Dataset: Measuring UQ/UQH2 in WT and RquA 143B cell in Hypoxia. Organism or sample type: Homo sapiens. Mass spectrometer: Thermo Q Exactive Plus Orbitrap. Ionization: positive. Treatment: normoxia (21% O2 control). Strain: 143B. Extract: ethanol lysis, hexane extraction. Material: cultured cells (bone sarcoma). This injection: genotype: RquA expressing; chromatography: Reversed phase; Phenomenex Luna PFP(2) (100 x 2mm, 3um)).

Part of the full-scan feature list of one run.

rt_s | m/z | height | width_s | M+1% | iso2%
33 | 904.591 | 3.7e5 | 15 | - | -
33 | 603.534 | 3.1e5 | 30 | - | -
33 | 887.564 | 2.8e5 | 16 | - | -
37 | 632.635 | 2.5e5 | 1 | 43 | 16
37 | 701.406 | 2.2e5 | 1 | - | -
41 | 776.567 | 4.7e5 | 7 | - | -
41 | 836.630 | 2.6e5 | 8 | - | -
41 | 824.653 | 2.1e5 | 7 | - | -
42 | 838.648 | 2.1e5 | 6 | - | -
42 | 730.538 | 2.8e6 | 8 | 36 | -
42 | 790.634 | 7.4e5 | 6 | - | -
42 | 738.543 | 3.2e5 | 8 | - | -
42 | 817.681 | 2.0e5 | 2 | - | -
44 | 795.585 | 3.6e5 | 7 | - | -
44 | 809.585 | 3.0e5 | 8 | - | -
44 | 810.599 | 1.5e6 | 6 | 47 | -
44 | 727.503 | 5.4e5 | 4 | - | -
44 | 818.588 | 2.6e5 | 12 | - | -
44 | 726.512 | 1.3e6 | 7 | - | -
44 | 782.569 | 8.1e5 | 7 | 46 | -
44 | 700.491 | 5.5e5 | 5 | 39 | -
44 | 728.517 | 2.8e5 | 7 | 31 | -
44 | 714.540 | 2.6e5 | 5 | 43 | -
44 | 802.533 | 2.3e5 | 5 | 49 | -
44 | 753.525 | 3.3e5 | 8 | - | -
45 | 909.545 | 4.1e5 | 5 | 54 | 24
45 | 814.527 | 7.5e5 | 2 | - | -
45 | 878.586 | 4.0e5 | 4 | 49 | -
45 | 815.540 | 3.8e5 | 4 | - | -
45 | 850.547 | 2.1e5 | 4 | 44 | -
45 | 836.519 | 3.2e5 | 3 | 52 | 21
45 | 794.488 | 2.6e5 | 2 | 41 | -
45 | 931.524 | 2.5e5 | 3 | - | -
45 | 772.516 | 2.0e5 | 3 | - | -
45 | 904.481 | 2.0e5 | 2 | - | -
45 | 624.848 | 4.6e5 | 2 | - | -
45 | 692.835 | 3.8e5 | 2 | 11 | -
45 | 974.815 | 8.8e5 | 2 | 17 | 7
45 | 712.819 | 2.4e5 | 2 | 17 | 19
45 | 896.798 | 2.3e5 | 2 | 16 | 38
46 | 634.877 | 3.1e6 | 2 | 10 | 4
46 | 702.865 | 2.4e6 | 2 | 12 | 4
46 | 770.852 | 1.7e6 | 2 | 13 | 5
46 | 838.837 | 1.4e6 | 2 | 14 | 5
46 | 906.827 | 1.2e6 | 2 | 15 | 5
46 | 644.832 | 3.2e5 | 2 | 14 | 16
46 | 760.816 | 3.0e5 | 2 | 11 | 36
46 | 828.809 | 2.4e5 | 2 | - | -
46 | 791.542 | 2.9e5 | 3 | - | -
47 | 790.546 | 5.2e5 | 1 | - | -
47 | 770.612 | 4.1e5 | 1 | - | -
48 | 826.567 | 7.5e5 | 2 | 45 | 23
48 | 742.482 | 4.5e5 | 1 | 39 | 24
48 | 798.541 | 3.6e5 | 2 | - | -
48 | 824.533 | 2.3e5 | 1 | 49 | -
49 | 830.572 | 2.2e5 | 3 | - | -
49 | 663.446 | 2.8e5 | 1 | - | -
49 | 727.544 | 3.3e5 | 22 | - | -
49 | 742.551 | 2.7e5 | 2 | - | -
50 | 884.597 | 4.5e5 | 2 | 52 | 18
51 | 792.554 | 2.7e6 | 16 | - | -
51 | 678.508 | 1.8e6 | 22 | 41 | 10
51 | 703.576 | 9.6e5 | 38 | - | -
51 | 776.563 | 3.9e5 | 3 | - | -
51 | 742.551 | 3.1e5 | 20 | 46 | -
51 | 904.592 | 2.5e5 | 22 | 55 | -
51 | 704.520 | 4.1e6 | 23 | 39 | -
51 | 798.649 | 3.5e5 | 2 | - | -
51 | 840.563 | 8.4e5 | 2 | 46 | 7
51 | 632.635 | 2.7e5 | 1 | 27 | 13
52 | 776.544 | 4.1e5 | 1 | - | -
52 | 887.563 | 2.1e5 | 23 | - | -
52 | 796.542 | 1.0e6 | 2 | 43 | -
52 | 751.532 | 6.7e5 | 2 | - | -
52 | 773.491 | 2.4e5 | 2 | - | -
53 | 798.628 | 2.8e5 | 1 | - | -
53 | 752.517 | 1.9e6 | 2 | 41 | -
53 | 796.614 | 5.8e5 | 1 | - | -
55 | 708.489 | 2.4e6 | 2 | 40 | 11
56 | 664.463 | 3.5e6 | 2 | 38 | 10
56 | 776.564 | 4.8e5 | 4 | - | -
57 | 627.534 | 6.1e5 | 38 | - | -
57 | 733.547 | 2.8e5 | 19 | - | -
57 | 788.616 | 5.3e6 | 60 | 49 | 11
57 | 730.539 | 3.4e6 | 52 | - | -
57 | 856.585 | 2.3e5 | 34 | - | -
57 | 818.580 | 2.1e5 | 36 | - | -
57 | 620.437 | 4.5e6 | 2 | 35 | 8
57 | 731.545 | 1.4e6 | 16 | - | -
58 | 776.544 | 5.7e5 | 2 | - | -
58 | 776.563 | 5.7e5 | 1 | - | -
61 | 628.536 | 2.8e5 | 37 | - | -
61 | 838.647 | 2.0e5 | 53 | 51 | -
61 | 817.693 | 2.1e5 | 12 | - | -
66 | 790.622 | 6.1e5 | 5 | - | -
66 | 733.565 | 2.3e5 | 1 | - | -
67 | 773.622 | 5.5e5 | 60 | - | -
69 | 817.688 | 2.2e5 | 3 | - | -
69 | 768.556 | 6.5e6 | 39 | 48 | 14
69 | 781.558 | 6.9e5 | 39 | - | -
69 | 790.641 | 6.4e5 | 2 | - | -
69 | 733.543 | 2.5e5 | 4 | - | -
69 | 821.625 | 2.2e5 | 109 | - | -
69 | 780.555 | 1.4e6 | 39 | - | -
70 | 625.393 | 2.7e5 | 1 | 36 | -
71 | 731.532 | 1.3e6 | 33 | - | -
71 | 790.642 | 6.4e5 | 8 | - | -
71 | 733.563 | 2.0e5 | 5 | - | -
73 | 625.394 | 2.6e5 | 1 | - | -
74 | 733.541 | 2.0e5 | 1 | - | -
76 | 625.394 | 3.5e5 | 1 | - | -
77 | 790.618 | 6.1e5 | 1 | - | -
80 | 790.641 | 6.0e5 | 3 | - | -
80 | 693.555 | 6.5e5 | 56 | - | -
83 | 705.530 | 6.5e5 | 20 | - | -
83 | 614.623 | 4.0e5 | 11 | 44 | 16
83 | 817.697 | 2.3e5 | 29 | - | -
84 | 790.620 | 6.2e5 | 3 | - | -
86 | 777.558 | 7.2e5 | 45 | - | -
87 | 718.541 | 4.7e6 | 52 | - | -
87 | 790.619 | 6.2e5 | 5 | - | -
88 | 692.551 | 1.5e6 | 56 | - | -
88 | 719.544 | 2.1e6 | 53 | - | -
88 | 776.548 | 1.3e6 | 44 | - | -
91 | 632.635 | 2.5e5 | 1 | 45 | -
94 | 790.618 | 6.2e5 | 16 | - | -
98 | 816.702 | 6.6e5 | 57 | - | -
99 | 663.448 | 3.7e5 | 1 | - | -
103 | 744.555 | 5.6e6 | 48 | 45 | -
103 | 756.554 | 2.4e6 | 40 | - | -
103 | 795.579 | 9.4e5 | 40 | - | -
103 | 664.532 | 6.9e5 | 18 | - | -
103 | 603.532 | 4.8e5 | 55 | - | -
103 | 817.704 | 2.3e5 | 11 | - | -
103 | 794.576 | 1.9e6 | 40 | - | -
103 | 665.534 | 3.0e5 | 17 | - | -
103 | 604.533 | 2.0e5 | 50 | - | -
104 | 757.556 | 1.1e6 | 40 | - | -
104 | 740.527 | 2.5e5 | 57 | - | -
107 | 663.452 | 5.5e5 | 1 | - | -
117 | 764.567 | 2.9e5 | 46 | - | -
120 | 817.698 | 2.0e5 | 2 | - | -
123 | 828.543 | 2.4e5 | 27 | - | -
123 | 806.569 | 5.8e6 | 28 | - | -
123 | 807.572 | 2.9e6 | 29 | - | -
123 | 690.544 | 7.9e5 | 19 | - | -
124 | 691.546 | 3.6e5 | 33 | - | -
124 | 790.628 | 6.1e5 | 44 | - | -
125 | 657.560 | 2.3e5 | 2 | 31 | -
125 | 817.675 | 2.2e5 | 2 | - | -
126 | 835.600 | 3.7e5 | 40 | - | -
127 | 663.454 | 2.9e5 | 1 | - | -
127 | 632.635 | 3.3e5 | 1 | 43 | 13
127 | 630.621 | 2.2e5 | 1 | 44 | -
130 | 753.561 | 9.9e5 | 47 | - | -
130 | 832.585 | 5.0e6 | 32 | 55 | -
130 | 812.616 | 7.3e5 | 105 | - | -
130 | 854.563 | 2.3e5 | 26 | - | -
132 | 663.449 | 3.2e5 | 1 | - | -
132 | 817.686 | 2.1e5 | 4 | - | -
132 | 752.558 | 2.0e6 | 47 | - | -
132 | 834.595 | 1.2e6 | 39 | - | -
132 | 717.560 | 2.2e5 | 15 | - | -
134 | 776.557 | 3.8e5 | 1 | - | -
135 | 817.686 | 2.0e5 | 1 | - | -
135 | 776.534 | 4.1e5 | 2 | - | -
137 | 776.554 | 3.7e5 | 13 | - | -
137 | 817.685 | 2.1e5 | 2 | - | -
138 | 614.622 | 5.0e5 | 3 | 41 | -
138 | 612.609 | 3.1e5 | 7 | - | -
139 | 706.538 | 2.3e7 | 28 | 42 | 11
139 | 782.569 | 6.9e6 | 35 | 50 | 19
143 | 663.451 | 5.0e5 | 3 | - | -
152 | 804.551 | 3.1e5 | 28 | 55 | -
152 | 614.623 | 2.5e5 | 1 | 48 | -
152 | 754.538 | 1.8e6 | 18 | - | -
152 | 790.593 | 5.7e5 | 3 | - | -
152 | 728.520 | 8.3e5 | 29 | - | -
153 | 755.539 | 7.6e5 | 13 | - | -
155 | 632.637 | 2.5e5 | 10 | 44 | -
155 | 663.452 | 6.1e5 | 1 | - | -
155 | 647.457 | 2.3e5 | 1 | 44 | -
155 | 734.564 | 7.9e6 | 48 | 30 | -
155 | 675.543 | 1.6e6 | 18 | 44 | -
155 | 678.535 | 2.3e5 | 9 | - | -
157 | 816.686 | 4.9e5 | 1 | 36 | -
157 | 862.627 | 7.1e5 | 5 | 50 | -
157 | 732.771 | 2.0e5 | 40 | 48 | -
158 | 663.450 | 5.1e5 | 0 | - | -
158 | 647.457 | 2.4e5 | 1 | - | -
158 | 614.622 | 4.3e5 | 1 | 40 | -
158 | 612.608 | 2.8e5 | 1 | 48 | -
160 | 732.554 | 4.1e7 | 44 | 45 | -
160 | 736.574 | 5.6e5 | 71 | 19 | -
160 | 732.337 | 2.9e5 | 7 | - | -
161 | 732.825 | 2.9e5 | 43 | - | -
162 | 732.283 | 2.9e5 | 42 | - | -
163 | 632.636 | 2.3e5 | 1 | 46 | -
164 | 702.553 | 1.6e6 | 24 | - | -
165 | 678.541 | 2.1e5 | 4 | - | -
